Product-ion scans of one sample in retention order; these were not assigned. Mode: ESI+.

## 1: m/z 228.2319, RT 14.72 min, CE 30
    84.0894 (74)
    84.9601 (137)
    125.9072 (64)
    129.8322 (60)
    140.1680 (59)
    149.0596 (175)
    160.8952 (70)
    205.0394 (90)
    228.2318 (999)

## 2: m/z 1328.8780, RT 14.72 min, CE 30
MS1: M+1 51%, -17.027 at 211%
    155.1230 (251)
    235.9660 (230)
    238.1465 (245)
    264.2685 (780)
    287.9196 (217)
    302.7887 (999)

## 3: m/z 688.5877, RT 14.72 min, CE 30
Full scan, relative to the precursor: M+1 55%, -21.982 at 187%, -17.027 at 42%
    89.0601 (679)
    97.9359 (323)
    133.0859 (519)
    269.1250 (309)
    302.7922 (999)
    326.8069 (360)
    372.1810 (392)
    390.4389 (362)
    516.1373 (336)
    664.8142 (379)

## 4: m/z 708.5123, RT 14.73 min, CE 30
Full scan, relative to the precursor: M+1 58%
    79.9145 (226)
    285.3362 (193)
    302.7904 (736)
    323.7901 (177)
    339.6616 (177)
    360.8916 (208)
    375.8097 (182)
    405.8087 (204)
    478.7303 (194)
    495.2657 (999)
    551.3275 (642)
    604.4550 (225)
    607.3918 (206)
    700.9744 (211)

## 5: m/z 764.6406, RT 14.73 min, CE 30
    68.0775 (32)
    86.0969 (49)
    133.0876 (30)
    184.0731 (999)
    185.0765 (264)
    186.0777 (134)
    210.1919 (31)
    214.0564 (28)
    262.2524 (376)
    302.7623 (31)
    302.7891 (100)
    510.6141 (33)
    608.2655 (31)

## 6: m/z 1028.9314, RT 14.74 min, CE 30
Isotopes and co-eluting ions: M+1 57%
    105.0699 (59)
    105.8762 (47)
    113.0954 (45)
    177.9916 (46)
    193.1280 (50)
    210.7866 (196)
    210.7992 (332)
    302.7956 (115)
    355.2982 (64)
    361.9749 (48)
    384.2985 (74)
    384.3253 (999)
    401.3522 (419)
    429.4235 (47)
    665.6005 (51)
    666.5145 (51)
    841.3070 (50)
    856.8091 (47)

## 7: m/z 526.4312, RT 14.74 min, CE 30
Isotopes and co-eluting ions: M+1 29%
    54.9376 (251)
    89.0601 (999)
    133.0858 (806)
    168.2159 (271)
    180.1115 (266)
    191.0450 (258)
    222.1363 (306)
    302.7819 (614)
    302.8019 (571)
    409.1763 (291)
    429.3371 (289)
    500.5688 (337)

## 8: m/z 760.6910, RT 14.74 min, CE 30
    86.0968 (47)
    184.0731 (999)
    185.0766 (22)

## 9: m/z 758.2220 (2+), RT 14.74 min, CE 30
    167.0555 (54)
    184.0732 (999)
    263.3185 (40)
    275.6348 (45)
    299.0607 (207)
    302.7981 (122)
    332.4301 (46)
    355.0688 (43)
    359.0276 (100)
    384.3242 (70)
    411.8489 (45)
    469.3964 (47)
    689.8919 (42)
    701.5997 (78)
    957.6760 (44)
    989.4404 (47)
    1333.0548 (43)
    1497.4247 (47)

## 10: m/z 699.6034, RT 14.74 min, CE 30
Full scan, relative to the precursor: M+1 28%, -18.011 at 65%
    53.9788 (251)
    54.0406 (214)
    87.0223 (295)
    105.0703 (299)
    121.0010 (280)
    143.8677 (241)
    273.3384 (287)
    283.2098 (258)
    287.9852 (253)
    302.7948 (999)
    303.7174 (241)
    321.1644 (330)
    384.3259 (460)
    461.0487 (260)
    512.5907 (304)
    697.1223 (313)

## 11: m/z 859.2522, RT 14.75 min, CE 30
    276.8671 (372)
    302.7860 (999)
    302.8081 (336)
    391.3206 (287)
    469.5719 (338)
    702.9228 (408)
    797.3484 (355)

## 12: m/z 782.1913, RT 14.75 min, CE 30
    55.0497 (137)
    76.8746 (138)
    146.9817 (351)
    175.9353 (133)
    184.0731 (999)
    236.1864 (147)
    262.2527 (525)
    302.7813 (261)
    302.8015 (289)
    343.2495 (134)
    367.2026 (156)
    420.2341 (165)
    701.4423 (226)

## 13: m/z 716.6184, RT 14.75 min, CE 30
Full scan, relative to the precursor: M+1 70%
    50.0809 (244)
    62.9341 (253)
    66.9700 (249)
    89.0600 (357)
    106.0743 (253)
    133.0856 (244)
    302.7913 (999)
    350.7339 (256)
    386.3412 (287)
    439.4363 (292)
    484.2204 (312)
    523.5310 (284)
    532.0251 (276)
    648.8397 (282)

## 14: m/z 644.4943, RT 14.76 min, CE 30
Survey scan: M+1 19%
    72.9903 (334)
    89.0602 (999)
    112.9747 (384)
    133.0862 (554)
    258.8521 (387)
    293.2117 (411)
    302.7864 (698)
    346.9809 (332)
    365.8279 (393)

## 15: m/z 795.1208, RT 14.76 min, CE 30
    152.9963 (230)
    258.8904 (217)
    302.7951 (999)
    649.8439 (270)

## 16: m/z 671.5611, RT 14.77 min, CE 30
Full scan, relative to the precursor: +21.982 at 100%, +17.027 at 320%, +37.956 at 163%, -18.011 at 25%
    85.9499 (393)
    101.0601 (412)
    131.0069 (411)
    135.1166 (436)
    191.8067 (408)
    302.7975 (999)
    315.2680 (744)
    387.0951 (453)
    409.8266 (417)
    568.0538 (513)

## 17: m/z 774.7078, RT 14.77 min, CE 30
    67.0028 (43)
    74.0970 (478)
    81.9842 (47)
    89.9907 (45)
    184.0732 (999)
    192.0035 (40)
    201.1174 (44)
    205.2358 (53)
    302.7886 (180)
    384.3253 (128)
    752.7200 (49)

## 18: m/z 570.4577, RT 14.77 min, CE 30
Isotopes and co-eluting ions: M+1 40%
    89.0601 (999)
    133.0860 (953)
    177.1119 (337)
    302.7986 (848)
    442.0258 (261)

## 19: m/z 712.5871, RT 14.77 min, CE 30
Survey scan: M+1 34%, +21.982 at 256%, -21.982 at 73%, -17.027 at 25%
    60.0155 (240)
    62.9876 (266)
    76.9477 (281)
    100.0924 (263)
    104.0898 (243)
    106.9200 (243)
    148.8204 (258)
    159.9523 (296)
    302.7814 (999)
    302.8033 (672)
    428.2366 (287)
    551.2137 (293)
    698.4128 (282)
    705.4293 (407)

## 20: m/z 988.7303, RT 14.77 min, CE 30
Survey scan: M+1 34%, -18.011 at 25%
    72.9796 (207)
    93.9911 (254)
    106.8814 (210)
    116.1445 (195)
    136.1765 (222)
    182.8292 (208)
    260.8058 (228)
    264.2682 (999)
    302.7859 (745)
    313.8070 (244)
    324.8318 (217)
    330.3891 (230)
    417.2122 (226)
    453.2409 (227)
    561.3187 (256)
    635.8822 (253)
    678.8613 (310)
    709.7275 (261)

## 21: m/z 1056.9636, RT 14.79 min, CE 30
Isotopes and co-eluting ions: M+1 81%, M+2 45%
    74.0969 (999)
    87.9168 (237)
    155.1760 (274)
    181.9264 (286)
    302.7804 (363)
    302.7996 (536)
    384.3243 (615)
    436.9736 (319)
    498.4209 (299)
    739.3192 (274)

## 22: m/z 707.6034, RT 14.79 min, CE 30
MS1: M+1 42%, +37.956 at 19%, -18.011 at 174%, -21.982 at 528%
    55.9055 (96)
    62.0722 (173)
    66.0823 (93)
    96.0429 (95)
    129.0732 (99)
    184.0733 (251)
    211.0281 (999)
    234.7756 (140)
    251.9205 (100)
    302.7851 (233)
    302.8024 (122)
    392.8596 (107)
    549.4217 (124)
    614.7885 (119)
    665.5601 (111)
    707.6055 (810)

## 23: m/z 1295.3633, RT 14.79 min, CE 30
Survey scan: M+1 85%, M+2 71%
    167.0547 (389)
    264.2682 (672)
    285.0091 (508)
    299.0609 (668)
    302.7776 (633)
    302.8029 (595)
    355.0688 (999)
    359.0284 (772)
    410.2259 (334)
    620.9530 (375)
    710.6204 (354)
    740.9850 (478)
    877.8755 (401)
    1077.4675 (350)
    1087.5133 (370)
    1101.8728 (342)

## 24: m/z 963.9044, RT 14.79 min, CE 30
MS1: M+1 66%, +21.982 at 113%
    71.9174 (95)
    90.0222 (76)
    100.1123 (174)
    182.8363 (88)
    238.0778 (84)
    248.9973 (97)
    289.2516 (80)
    302.7895 (243)
    318.8681 (92)
    349.6619 (96)
    364.3565 (153)
    381.3831 (999)
    381.4103 (130)
    525.5937 (96)
    645.6263 (394)
    897.3636 (116)
    952.6078 (89)

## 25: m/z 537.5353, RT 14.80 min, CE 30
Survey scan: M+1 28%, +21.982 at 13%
    86.9293 (122)
    237.1551 (116)
    282.2787 (999)
    299.3057 (210)
    302.7856 (613)
    495.0320 (158)
    505.3059 (112)

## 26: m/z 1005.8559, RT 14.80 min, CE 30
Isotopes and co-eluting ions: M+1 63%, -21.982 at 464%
    72.0139 (115)
    87.9931 (111)
    106.1437 (105)
    151.0059 (129)
    191.1680 (116)
    195.0582 (111)
    223.0879 (130)
    242.0152 (126)
    242.2663 (107)
    302.7916 (454)
    306.0976 (119)
    453.4946 (138)
    455.6693 (120)
    473.9185 (112)
    705.5908 (718)
    768.1613 (130)
    999.3053 (120)
    1005.8556 (999)

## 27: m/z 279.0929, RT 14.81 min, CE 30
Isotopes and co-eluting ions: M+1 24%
    54.0199 (61)
    58.0348 (58)
    72.9628 (58)
    87.9887 (50)
    149.0233 (174)
    219.0573 (70)
    244.8210 (60)
    279.0931 (999)

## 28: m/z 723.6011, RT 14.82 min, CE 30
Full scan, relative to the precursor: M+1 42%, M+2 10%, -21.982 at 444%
    103.9983 (51)
    104.1264 (47)
    199.9509 (43)
    242.9292 (53)
    300.8249 (54)
    302.7826 (132)
    314.0443 (48)
    371.9686 (58)
    376.8727 (51)
    551.3297 (77)
    572.8106 (59)
    587.0468 (59)
    635.1865 (57)
    665.5005 (52)
    701.9728 (95)
    716.3094 (47)
    723.5994 (999)

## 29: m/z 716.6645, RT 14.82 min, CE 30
    56.9802 (97)
    62.0666 (145)
    89.0600 (171)
    94.0339 (104)
    185.0593 (99)
    211.1357 (244)
    211.1478 (999)
    214.8588 (105)
    237.2006 (105)
    292.1681 (116)
    302.7966 (249)
    350.2197 (105)
    384.3255 (150)
    386.3396 (186)
    430.0132 (141)
    573.1989 (116)

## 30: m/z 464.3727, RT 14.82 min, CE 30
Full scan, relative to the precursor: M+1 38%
    57.0884 (224)
    61.9898 (254)
    188.0802 (227)
    215.0052 (999)

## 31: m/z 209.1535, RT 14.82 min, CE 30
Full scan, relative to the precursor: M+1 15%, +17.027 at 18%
    71.0498 (158)
    74.9429 (163)
    149.0231 (201)
    167.0552 (245)
    188.9669 (165)
    209.1534 (999)

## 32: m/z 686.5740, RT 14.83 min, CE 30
    105.0701 (249)
    155.2038 (180)
    159.1411 (149)
    162.1971 (161)
    163.0543 (149)
    165.9375 (208)
    248.9857 (203)
    302.7865 (784)
    341.3047 (199)
    384.3254 (290)
    385.3284 (350)
    386.3404 (644)
    387.3450 (999)
    406.3602 (220)
    457.7432 (198)
    464.8893 (180)
    467.0429 (173)
    511.1291 (194)

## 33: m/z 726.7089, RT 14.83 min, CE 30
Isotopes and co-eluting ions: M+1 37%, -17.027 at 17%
    157.1415 (330)
    253.1335 (305)
    302.7598 (356)
    302.7950 (999)
    330.8220 (343)
    331.9851 (325)
    381.3830 (471)
    562.4351 (331)

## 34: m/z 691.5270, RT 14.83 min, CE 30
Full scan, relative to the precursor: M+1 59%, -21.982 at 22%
    76.9680 (309)
    100.0347 (352)
    145.0852 (318)
    170.9532 (310)
    198.0386 (322)
    214.9447 (999)
    306.9939 (302)
    382.1260 (337)
    419.7226 (317)
    546.0255 (348)

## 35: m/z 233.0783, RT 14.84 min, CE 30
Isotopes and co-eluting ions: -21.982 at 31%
    50.9420 (336)
    72.0580 (333)
    97.1279 (355)
    175.9181 (334)
    233.0781 (999)

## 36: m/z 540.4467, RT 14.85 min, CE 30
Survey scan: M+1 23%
    89.0601 (548)
    302.7975 (999)
    353.9910 (317)
    362.0866 (310)
    413.0450 (297)
    527.9766 (286)

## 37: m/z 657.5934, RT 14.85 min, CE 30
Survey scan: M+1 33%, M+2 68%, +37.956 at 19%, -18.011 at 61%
    71.9234 (390)
    91.0283 (327)
    95.9615 (315)
    134.8545 (370)
    298.2617 (341)
    302.7864 (370)
    314.7599 (325)
    356.1561 (325)
    358.3098 (999)
    363.0558 (375)
    411.2363 (387)
    413.4635 (356)
    499.4955 (454)

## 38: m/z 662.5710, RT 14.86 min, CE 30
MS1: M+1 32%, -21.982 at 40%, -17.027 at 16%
    59.9389 (445)
    62.0447 (618)
    71.0372 (505)
    87.8870 (415)
    95.0548 (410)
    114.0321 (365)
    117.0977 (406)
    117.9499 (426)
    127.8898 (420)
    141.1764 (441)
    154.9087 (392)
    154.9969 (388)
    302.7910 (999)
    372.8719 (461)
    478.8310 (473)

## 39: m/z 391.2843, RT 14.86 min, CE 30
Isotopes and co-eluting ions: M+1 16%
    88.0655 (145)
    98.8896 (156)
    132.9670 (148)
    145.0721 (146)
    149.0232 (999)
    175.0043 (172)
    195.9689 (155)
    247.1322 (144)
    268.9477 (179)
    302.7836 (307)
    307.1181 (151)
    312.9427 (169)
    388.0828 (166)

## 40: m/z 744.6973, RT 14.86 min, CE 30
    95.1333 (281)
    96.0233 (291)
    111.1285 (281)
    184.0738 (506)
    191.8440 (318)
    195.9295 (306)
    204.8074 (303)
    224.1751 (335)
    281.1802 (338)
    302.7879 (834)
    336.6898 (304)
    380.3007 (268)
    383.9230 (301)
    384.3253 (999)
    386.3426 (499)
    546.9454 (328)
    574.1141 (301)
    628.1074 (380)

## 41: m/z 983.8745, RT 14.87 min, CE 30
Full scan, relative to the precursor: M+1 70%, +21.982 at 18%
    105.0705 (30)
    117.0701 (40)
    131.0855 (54)
    145.1010 (36)
    250.7612 (26)
    302.7766 (27)
    302.7942 (96)
    308.2105 (28)
    353.2865 (27)
    355.2983 (97)
    367.3001 (45)
    382.3884 (25)
    384.3251 (999)
    384.3533 (49)
    401.3518 (213)
    701.0895 (34)
    705.5540 (28)
    841.5559 (29)

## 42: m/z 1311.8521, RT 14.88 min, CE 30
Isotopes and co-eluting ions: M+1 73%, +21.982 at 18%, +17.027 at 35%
    138.0548 (636)
    156.8117 (268)
    168.0651 (461)
    186.0760 (416)
    204.0865 (362)
    222.8705 (272)
    236.2363 (393)
    263.2091 (237)
    264.2680 (999)
    271.1270 (222)
    302.7938 (790)
    437.1613 (249)
    441.4078 (235)
    989.3928 (283)

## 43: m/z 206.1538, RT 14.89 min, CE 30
    50.0168 (60)
    58.8902 (58)
    59.0417 (67)
    164.0701 (70)
    178.0857 (63)
    183.0374 (80)
    188.1067 (64)
    188.1427 (61)
    206.1536 (999)

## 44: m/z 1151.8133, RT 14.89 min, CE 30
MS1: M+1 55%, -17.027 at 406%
    116.9026 (313)
    184.7783 (284)
    264.2683 (999)
    284.0529 (310)
    302.7844 (360)
    513.9833 (315)
    530.3867 (343)
    604.8969 (330)
    769.9924 (350)
    887.7207 (360)
    890.6773 (320)

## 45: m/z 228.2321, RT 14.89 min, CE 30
    86.0415 (76)
    89.1102 (75)
    126.0894 (64)
    138.0236 (64)
    144.1379 (81)
    144.8875 (67)
    149.0597 (322)
    205.0394 (106)
    228.2318 (999)

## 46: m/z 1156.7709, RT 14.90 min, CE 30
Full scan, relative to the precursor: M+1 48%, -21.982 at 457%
    124.1269 (57)
    125.9543 (57)
    147.1443 (53)
    191.8449 (55)
    201.0844 (59)
    210.8514 (86)
    210.8630 (592)
    240.3047 (61)
    302.7878 (133)
    548.0869 (70)
    629.2259 (62)
    994.7137 (287)
    1156.7682 (999)

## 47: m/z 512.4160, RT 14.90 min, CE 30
    133.0856 (999)
    180.8222 (453)
    190.8727 (509)
    210.8482 (797)
    215.9902 (489)
    291.1570 (451)
    312.8261 (442)
    336.2693 (440)
    377.9913 (478)

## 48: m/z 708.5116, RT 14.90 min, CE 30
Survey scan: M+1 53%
    211.9743 (228)
    302.7889 (768)
    495.2636 (999)
    551.3264 (811)
    565.5916 (255)

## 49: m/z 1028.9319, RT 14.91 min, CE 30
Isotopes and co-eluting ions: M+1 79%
    103.1105 (33)
    125.8466 (38)
    132.0239 (42)
    160.2093 (37)
    173.9922 (35)
    210.7822 (69)
    210.7922 (467)
    302.7884 (112)
    311.3214 (42)
    355.2983 (72)
    384.2987 (62)
    384.3255 (999)
    401.3519 (391)
    402.3574 (42)
    465.8965 (42)
    857.3631 (47)

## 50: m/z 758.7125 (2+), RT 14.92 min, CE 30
    159.7094 (43)
    167.0550 (49)
    184.0732 (999)
    225.0425 (43)
    226.6842 (47)
    298.3324 (54)
    299.0607 (208)
    302.7867 (155)
    306.8759 (43)
    359.0280 (138)
    384.3245 (88)
    386.3416 (52)
    420.9366 (49)
    501.4441 (43)
    594.8127 (48)
    602.2254 (47)
    701.1854 (55)
    784.5896 (53)

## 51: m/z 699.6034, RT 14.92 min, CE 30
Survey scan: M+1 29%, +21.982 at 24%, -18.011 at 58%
    99.0735 (320)
    214.0651 (297)
    245.0548 (275)
    293.3513 (297)
    302.7973 (999)
    327.6884 (292)
    355.3019 (301)
    384.3257 (480)
    646.2061 (345)
    686.0976 (373)

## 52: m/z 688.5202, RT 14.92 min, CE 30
    58.0183 (570)
    81.1018 (574)
    89.0600 (999)
    133.0856 (743)
    148.9435 (624)
    302.7968 (945)
    313.2726 (658)
    431.6681 (679)
    475.0676 (740)
    554.2615 (682)
    556.0750 (823)
    594.8966 (686)
    643.1227 (771)
    643.2009 (615)

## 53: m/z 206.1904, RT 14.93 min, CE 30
    157.8569 (64)
    161.0278 (59)
    188.1064 (92)
    206.1901 (999)

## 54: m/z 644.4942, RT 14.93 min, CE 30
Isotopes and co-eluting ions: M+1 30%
    60.0480 (263)
    89.0600 (999)
    104.9919 (313)
    133.0857 (409)
    145.0081 (281)
    148.1667 (318)
    266.9228 (333)
    302.7921 (560)
    312.8280 (346)
    494.0556 (386)

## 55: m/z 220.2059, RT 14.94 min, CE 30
    64.9241 (78)
    78.0265 (76)
    80.9022 (75)
    91.1269 (79)
    93.8751 (75)
    105.0706 (79)
    202.1218 (156)
    220.2057 (999)

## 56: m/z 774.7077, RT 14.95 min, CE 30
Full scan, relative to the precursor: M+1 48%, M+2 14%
    74.0970 (729)
    151.9106 (63)
    184.0731 (999)
    302.7921 (248)
    384.3251 (124)
    407.0689 (61)
    624.2621 (65)
    649.7627 (60)
    702.0865 (70)

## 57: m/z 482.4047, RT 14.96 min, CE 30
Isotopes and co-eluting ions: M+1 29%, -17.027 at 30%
    87.9439 (322)
    89.0600 (999)
    103.0045 (314)
    133.0858 (621)
    144.9847 (295)
    187.9624 (353)
    213.9734 (387)
    250.1030 (305)
    260.1000 (270)
    264.8804 (290)
    280.9592 (263)
    302.7814 (521)
    302.8016 (655)
    309.0526 (292)
    310.8442 (322)
    311.3083 (327)

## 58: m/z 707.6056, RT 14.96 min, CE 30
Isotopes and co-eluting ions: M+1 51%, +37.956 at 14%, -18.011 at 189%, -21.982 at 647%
    58.0713 (73)
    62.0211 (104)
    163.9304 (80)
    184.0730 (201)
    302.7838 (91)
    376.0047 (93)
    404.2707 (94)
    419.8085 (94)
    594.4151 (94)
    707.6043 (999)

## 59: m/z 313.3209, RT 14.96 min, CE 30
    57.0705 (351)
    58.0072 (306)
    71.0859 (324)
    91.0544 (786)
    142.1588 (968)
    172.1690 (630)
    302.7872 (441)
    313.3199 (999)

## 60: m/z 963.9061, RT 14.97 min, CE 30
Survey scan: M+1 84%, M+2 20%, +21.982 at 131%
    80.8888 (111)
    100.1122 (268)
    167.1762 (104)
    264.9276 (104)
    302.7927 (509)
    323.8314 (99)
    333.0059 (97)
    364.3559 (188)
    381.3828 (999)
    398.0436 (98)
    488.6533 (108)
    516.0599 (112)
    645.6279 (408)
    670.9405 (118)
    680.2975 (107)
    702.1523 (207)
    746.5681 (109)
    782.2292 (104)

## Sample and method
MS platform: Thermo Q Exactive HF-X Orbitrap
Study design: Hep3B liver cells expressing wild type or I148M mutant PNPLA3 were grown with or without oleic acid to study effects on the cellular lipidome. The design crosses genotype with oleic acid supplementation, with three biological replicates and technical injections each.
Preparation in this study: Cells treated 24 h, MTBE/methanol lipid extraction with SPLASH LIPIDOMIX internal standard; reversed phase C30 LC, Q Exactive HF-X, polarity switching, MS 200-1400 m/z.
This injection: run type: pooled QC; method: data-dependent MS2, positive mode; chromatography: Reversed phase; Thermo Accucore C30 (150 x 2.1mm,2.6um); material: Hep3B Cells
Project: Hep3B PNPLA3 wild type and PNPLA3(I148M) lipidomics
